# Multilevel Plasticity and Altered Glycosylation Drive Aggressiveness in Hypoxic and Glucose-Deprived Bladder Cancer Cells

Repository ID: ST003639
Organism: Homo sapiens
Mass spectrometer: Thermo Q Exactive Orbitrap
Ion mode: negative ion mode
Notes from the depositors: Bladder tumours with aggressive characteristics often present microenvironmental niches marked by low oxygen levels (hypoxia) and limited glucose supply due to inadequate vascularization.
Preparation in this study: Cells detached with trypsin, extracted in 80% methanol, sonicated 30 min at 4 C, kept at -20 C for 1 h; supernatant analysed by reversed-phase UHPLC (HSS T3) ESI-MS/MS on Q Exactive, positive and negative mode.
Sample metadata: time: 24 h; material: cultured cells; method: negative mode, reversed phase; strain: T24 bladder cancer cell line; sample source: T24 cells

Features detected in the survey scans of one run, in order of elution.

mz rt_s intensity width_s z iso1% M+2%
249.911 163 5.9e4 18 - - -
441.189 164 4.9e5 5 - - -
229.959 164 2.8e5 186 - - -
199.098 164 1.2e5 13 - - -
316.816 164 8.6e4 26 - - -
362.876 164 6.3e4 17 - - -
259.028 165 1.7e5 5 - - -
179.035 165 1.5e5 14 - - -
217.108 165 1.2e5 5 - - -
168.030 165 1.1e5 16 - - -
134.914 165 7.3e4 56 - - -
155.071 165 6.0e4 29 - - -
135.044 167 1.6e5 35 - - -
225.909 167 8.0e4 45 - - -
123.008 167 6.9e4 13 - - -
222.900 167 6.9e4 5 - - -
159.982 167 6.3e4 12 - - -
200.965 168 4.0e5 207 - - -
211.098 168 2.4e5 18 - - -
122.987 168 2.0e5 212 - - -
326.831 168 1.6e5 261 - - -
75.008 168 9.0e4 65 - - -
299.836 168 8.2e4 56 - - -
113.988 168 7.3e4 27 - - -
324.792 168 6.3e4 12 - - -
258.953 169 6.2e4 68 - - -
178.984 170 9.5e4 169 - - -
216.885 170 8.9e4 29 - - -
451.028 172 1.7e5 8 - - -
238.958 172 1.6e5 147 - - -
229.135 172 1.5e5 7 - - -
190.935 172 9.1e4 194 - - -
175.097 172 8.8e4 18 - - -
163.941 172 7.3e4 43 - - -
332.796 173 5.9e4 18 - - -
175.018 173 5.4e4 9 - - -
165.055 174 2.6e5 5 - - -
127.076 174 2.1e5 12 - - -
371.061 174 1.7e5 5 - - -
321.874 174 1.1e5 162 - - -
270.992 174 1.1e5 8 - - -
149.024 174 9.1e4 25 - - -
129.019 174 6.2e4 17 - - -
280.942 176 3.7e5 194 - - -
449.849 176 8.1e4 37 - - -
171.871 176 7.0e4 35 - - -
195.888 176 6.9e4 31 - - -
311.860 176 6.5e4 18 - - -
183.102 176 6.4e4 8 - - -
201.113 176 6.1e4 10 - - -
178.970 177 1.3e5 31 - - -
297.932 177 8.2e4 109 - - -
231.932 178 3.1e5 321 - - -
217.099 178 8.0e4 35 - - -
168.989 178 7.2e4 12 - - -
305.862 178 5.7e4 16 - - -
240.879 180 3.2e5 179 - - -
145.086 180 2.9e5 12 - - -
320.903 180 8.2e4 68 - - -
296.831 180 7.1e4 31 - - -
302.980 180 6.3e4 13 - - -
187.942 181 1.0e5 213 - - -
163.839 181 6.8e4 29 - - -
267.922 182 1.5e5 158 - - -
312.914 182 1.2e5 200 - - -
103.039 182 1.0e5 43 - - -
311.871 182 8.5e4 18 - - -
222.864 182 6.8e4 9 - - -
118.004 182 6.1e4 16 - - -
287.046 184 8.4e4 9 - - -
538.749 184 7.6e4 67 - - -
369.862 184 6.5e4 30 - - -
124.885 184 6.5e4 30 - - -
167.973 185 4.1e5 183 - - -
303.018 185 1.1e5 16 - - -
308.935 185 7.7e4 14 - - -
340.921 185 7.5e4 6 - - -
270.913 185 7.0e4 33 - - -
189.113 186 2.1e5 10 - - -
396.839 186 1.3e5 170 - - -
252.830 186 1.1e5 236 - - -
338.919 186 8.2e4 33 - - -
178.920 186 7.5e4 21 - - -
154.087 187 3.3e5 9 - - -
214.891 187 1.2e5 13 - - -
152.894 187 8.3e4 17 - - -
165.939 187 7.4e4 60 - - -
287.023 189 3.8e5 5 - - -
143.901 189 2.7e5 325 - - -
271.051 189 2.5e5 7 - - -
245.951 189 1.7e5 204 - - -
209.080 189 1.7e5 5 - - -
218.931 189 8.3e4 82 - - -
424.785 189 8.0e4 56 - - -
324.792 189 8.0e4 31 - - -
246.927 189 7.2e4 46 - - -
187.854 189 6.5e4 25 - - -
192.950 189 6.4e4 17 - - -
281.011 190 3.0e5 8 - - -
120.898 190 7.8e4 35 - - -
216.885 190 7.0e4 17 - - -
121.906 190 6.8e4 35 - - -
146.024 191 6.9e4 18 - - -
296.831 191 6.7e4 13 - - -
253.076 193 1.3e5 8 - - -
343.821 193 1.3e5 226 - - -
134.914 193 7.9e4 37 - - -
183.102 194 1.3e5 25 - - -
193.050 194 1.0e5 9 - - -
150.920 194 8.2e4 79 - - -
260.933 194 7.1e4 17 - - -
173.118 195 5.5e5 8 - - -
165.041 195 9.9e4 47 - - -
148.942 195 8.2e4 139 - - -
307.938 195 7.2e4 54 - - -
380.867 197 3.1e5 182 - - -
210.962 197 2.7e5 165 - - -
235.961 198 1.3e5 223 - - -
230.964 198 1.1e5 203 - - -
308.936 198 7.8e4 10 - - -
264.964 198 7.2e4 31 - - -
333.793 198 7.0e4 18 - - -
283.876 198 6.9e4 39 - - -
123.008 198 6.7e4 17 - - -
154.959 198 6.2e4 20 - - -
155.107 199 1.9e5 8 - - -
356.893 199 9.5e4 131 - - -
199.098 199 9.2e4 16 - - -
317.034 199 7.4e4 7 - - -
169.874 199 7.2e4 26 - - -
144.909 199 6.5e4 13 - - -
171.020 199 6.3e4 16 - - -
269.833 199 5.3e4 13 - - -
214.145 201 4.4e5 5 - - -
308.771 201 9.3e4 88 - - -
341.837 201 7.9e4 12 - - -
229.964 202 1.1e5 175 - - -
238.859 202 7.9e4 27 - - -
290.805 202 7.3e4 29 - - -
248.913 202 7.2e4 48 - - -
313.831 202 5.5e4 10 - - -
227.093 203 3.4e5 8 - - -
257.104 203 8.9e4 5 - - -
161.933 203 7.8e4 69 - - -
311.871 203 7.7e4 18 - - -
184.963 203 5.9e4 10 - - -
245.012 204 2.9e5 9 - - -
275.046 204 1.7e5 8 - - -
181.054 204 1.4e5 7 - - -
250.988 206 5.3e5 5 - - -
266.961 206 4.2e5 7 - - -
255.010 206 2.0e5 10 - - -
155.071 206 1.0e5 40 - - -
139.977 206 8.2e4 118 - - -
397.857 207 9.7e4 177 - - -
205.936 207 7.2e4 7 - - -
336.894 207 6.7e4 16 - - -
407.793 208 8.4e4 23 - - -
299.836 210 7.3e4 31 - - -
278.911 210 6.5e4 13 - - -
151.039 211 4.0e5 46 - - -
269.937 211 1.5e5 174 - - -
280.999 211 1.3e5 5 - - -
328.837 211 7.1e4 24 - - -
278.903 212 3.4e5 169 - - -
174.964 212 1.1e5 149 - - -
308.899 214 1.6e5 195 - - -
342.825 214 1.6e5 234 - - -
264.874 214 9.4e4 202 - - -
326.843 214 9.1e4 139 - - -
309.868 214 7.8e4 46 - - -
240.924 214 7.5e4 13 - - -
338.842 214 7.1e4 10 - - -
112.980 214 6.6e4 5 - - -
282.914 215 1.7e5 10 - - -
312.948 215 1.4e5 12 - - -
290.862 215 1.0e5 183 - - -
316.870 215 6.0e4 13 - - -
166.993 216 5.1e5 13 - - -
348.975 216 4.8e5 8 - - -
270.964 216 3.8e5 13 - - -
173.118 216 3.0e5 9 - - -
105.935 216 2.6e5 308 - - -
298.959 216 2.2e5 13 - - -
210.984 216 1.2e5 13 - - -
348.941 216 1.2e5 17 - - -
328.920 216 1.1e5 9 - - -
317.881 216 1.1e5 153 - - -
272.960 216 9.9e4 27 - - -
250.977 216 8.6e4 5 - - -
198.908 216 7.6e4 51 - - -
384.848 216 7.4e4 14 - - -
159.066 216 6.2e4 18 - - -
218.965 217 3.1e5 14 - - -
227.974 217 2.5e5 14 - - -
219.066 217 1.3e5 5 - - -
163.040 217 1.0e5 13 - - -
305.911 217 8.3e4 29 - - -
220.962 217 8.2e4 9 - - -
358.974 217 7.3e4 110 - - -
195.939 217 6.9e4 14 - - -
253.076 219 1.5e5 5 - - -
180.989 219 1.0e5 16 - - -
182.922 219 9.7e4 12 - - -
367.847 219 6.9e4 14 - - -
193.050 220 3.1e5 8 - - -
150.001 220 2.3e5 124 - - -
289.796 220 1.6e5 233 - - -
242.917 220 1.2e5 199 - - -
318.799 220 1.1e5 207 - - -
332.796 220 6.6e4 16 - - -
152.894 220 6.6e4 27 - - -
328.886 221 1.1e5 168 - - -
165.939 221 7.7e4 9 - - -
259.028 223 2.3e5 7 - - -
289.062 223 1.4e5 5 - - -
235.065 223 9.1e4 5 - - -
324.880 223 8.9e4 114 - - -
335.863 224 3.3e5 274 - - -
185.082 224 3.1e5 9 - - -
317.034 224 1.7e5 14 - - -
196.984 224 1.0e5 17 - - -
301.062 224 8.2e4 10 - - -
212.958 224 8.0e4 128 - - -
310.932 224 5.6e4 13 - - -
244.986 225 2.1e5 16 - - -
175.873 225 1.0e5 205 - - -
293.065 225 8.0e4 5 - - -
328.837 225 7.2e4 14 - - -
316.802 227 1.6e5 276 - - -
310.903 227 7.0e4 13 - - -
412.839 227 7.0e4 69 - - -
123.008 228 7.3e4 26 - - -
191.932 229 2.6e5 276 - - -
278.943 229 1.9e5 224 - - -
370.839 229 1.4e5 188 - - -
176.961 229 1.3e5 14 - - -
307.938 229 8.0e4 25 - - -
313.831 229 7.3e4 10 - - -
424.784 229 6.9e4 38 - - -
313.822 229 6.4e4 31 - - -
332.862 229 6.2e4 12 - - -
300.891 231 4.1e5 188 - - -
187.134 231 3.3e5 10 - - -
262.859 231 2.5e5 236 - - -
314.819 231 2.2e5 187 - - -
252.995 231 2.1e5 10 - - -
79.956 231 1.2e5 296 - - -
268.919 231 1.0e5 186 - - -
192.950 231 8.3e4 17 - - -
326.905 231 7.7e4 20 - - -
418.896 231 7.3e4 38 - - -
260.933 231 6.5e4 25 - - -
246.849 231 6.2e4 12 - - -
199.894 231 5.7e4 9 - - -
298.836 232 5.2e5 258 - - -
303.913 232 1.3e5 265 - - -
352.871 232 1.1e5 170 - - -
222.864 232 6.6e4 16 - - -
294.880 232 6.2e4 12 - - -
284.919 233 1.5e5 178 - - -
403.833 233 1.0e5 177 - - -
165.040 233 9.3e4 43 - - -
194.990 233 9.3e4 41 - - -
174.894 233 6.3e4 34 - - -
151.112 234 1.2e5 7 - - -
195.103 234 1.0e5 5 - - -
285.910 234 7.8e4 30 - - -
98.955 234 6.4e4 21 - - -
173.118 236 3.2e5 8 - - -
396.790 236 1.5e5 184 - - -
226.981 236 8.4e4 35 - - -
187.869 236 6.9e4 13 - - -
127.039 236 6.5e4 18 - - -
238.859 236 6.2e4 10 - - -
185.118 237 4.4e5 7 - - -
232.925 237 2.2e5 343 - - -
279.862 237 1.1e5 199 - - -
322.892 237 9.9e4 265 - - -
169.907 237 7.3e4 71 - - -
236.097 238 3.1e5 7 - - -
368.844 238 1.2e5 190 - - -
137.035 238 1.1e5 185 - - -
449.849 238 7.7e4 131 - - -
337.892 238 7.2e4 43 - - -
275.880 238 6.9e4 31 - - -
466.818 240 4.8e5 195 - - -
146.024 240 6.6e4 12 - - -
300.833 241 1.7e5 276 - - -
305.910 241 8.6e4 97 - - -
336.894 241 6.3e4 20 - - -
289.103 244 2.4e5 5 - - -
267.899 244 2.3e5 187 - - -
178.969 244 1.2e5 142 - - -
479.023 244 1.1e5 5 - - -
450.846 245 3.4e5 203 - - -
405.865 245 1.0e5 198 - - -
168.931 245 1.0e5 266 - - -
309.868 245 8.3e4 16 - - -
333.793 245 6.7e4 77 - - -
328.837 245 6.4e4 12 - - -
314.938 246 1.6e5 5 - - -
298.965 246 1.4e5 5 - - -
100.952 246 1.0e5 270 - - -
306.773 246 9.9e4 226 - - -
101.924 246 7.5e4 74 - - -
159.982 246 6.7e4 18 - - -
125.016 248 3.2e5 5 - - -
296.841 248 8.2e4 173 - - -
316.826 248 8.0e4 27 - - -
78.958 248 5.3e4 7 - - -
292.892 249 1.3e5 154 - - -
290.935 249 1.0e5 332 - - -
290.804 249 8.6e4 13 - - -
341.837 249 8.0e4 18 - - -
375.817 249 6.9e4 37 - - -
197.118 250 1.6e5 8 - - -
176.962 250 1.3e5 12 - - -
178.971 250 9.1e4 54 - - -
149.912 250 7.0e4 10 - - -
313.831 250 7.0e4 10 - - -
184.963 250 6.1e4 12 - - -
195.070 251 2.7e5 8 - - -
297.839 251 1.8e5 274 - - -
305.083 251 1.0e5 5 - - -
144.959 251 5.6e4 13 - - -
115.076 253 1.0e5 279 - - -
283.876 253 7.5e4 31 - - -
147.938 254 1.8e5 291 - - -
169.087 254 1.6e5 30 - - -
299.825 254 9.8e4 139 - - -
214.872 254 7.4e4 13 - - -
163.839 254 6.6e4 17 - - -
207.976 254 5.6e4 9 - - -
342.845 255 3.5e5 190 - - -
167.107 255 1.8e5 9 - - -
188.093 255 1.3e5 5 - - -
239.129 255 1.2e5 12 - - -
323.860 255 1.1e5 237 - - -
329.846 255 9.9e4 166 - - -
316.815 255 8.7e4 119 - - -
235.927 255 8.6e4 29 - - -
313.167 255 8.3e4 5 - - -
80.974 255 8.1e4 39 - - -
310.903 255 7.5e4 21 - - -
169.874 255 7.5e4 31 - - -
159.982 255 7.2e4 21 - - -
299.836 257 9.2e4 101 - - -
254.942 257 9.0e4 107 - - -
297.932 257 7.8e4 22 - - -
238.859 257 6.7e4 25 - - -
298.131 258 1.0e5 7 - - -
252.904 258 9.9e4 243 - - -
289.939 258 9.9e4 200 - - -
296.831 258 8.7e4 122 - - -
176.969 258 7.1e4 46 - - -
175.017 258 6.0e4 13 - - -
353.850 259 1.3e5 182 - - -
378.846 259 9.8e4 149 - - -
152.894 259 7.7e4 50 - - -
307.938 259 6.7e4 25 - - -
187.869 259 6.3e4 9 - - -
186.873 259 5.7e4 17 - - -
385.846 261 2.6e5 265 - - -
192.933 261 1.3e5 269 - - -
222.914 262 5.5e5 249 - - -
250.859 262 2.5e5 247 - - -
330.808 262 1.5e5 257 - - -
438.823 262 1.0e5 184 - - -
263.878 262 7.8e4 8 - - -
144.110 262 5.7e4 13 - - -
176.960 263 1.8e5 211 - - -
376.852 263 6.5e4 12 - - -
123.008 263 5.9e4 9 - - -
184.950 263 5.8e4 34 - - -
456.238 265 3.1e5 7 - - -
193.050 265 1.2e5 7 - - -
241.145 265 1.1e5 10 - - -
178.924 265 1.0e5 220 - - -
317.034 266 3.0e5 8 - - -
301.061 266 2.6e5 8 - - -
456.757 266 6.8e4 14 - - -
226.981 266 6.3e4 13 - - -
188.933 267 5.5e5 293 - - -
174.949 267 1.1e5 142 - - -
218.970 267 9.9e4 43 - - -
315.805 267 8.2e4 245 - - -
173.118 268 5.6e5 8 - - -
310.895 268 1.3e5 165 - - -
201.113 268 1.0e5 22 - - -
137.909 268 9.9e4 339 - - -
309.869 268 6.7e4 5 - - -
376.814 270 1.3e5 253 - - -
144.943 271 4.8e5 291 - - -
336.860 271 3.8e5 207 - - -
357.063 271 1.8e5 8 - - -
438.858 271 9.9e4 191 - - -
227.129 271 9.0e4 8 - - -
299.825 271 8.2e4 12 - - -
329.234 271 8.0e4 7 - - -
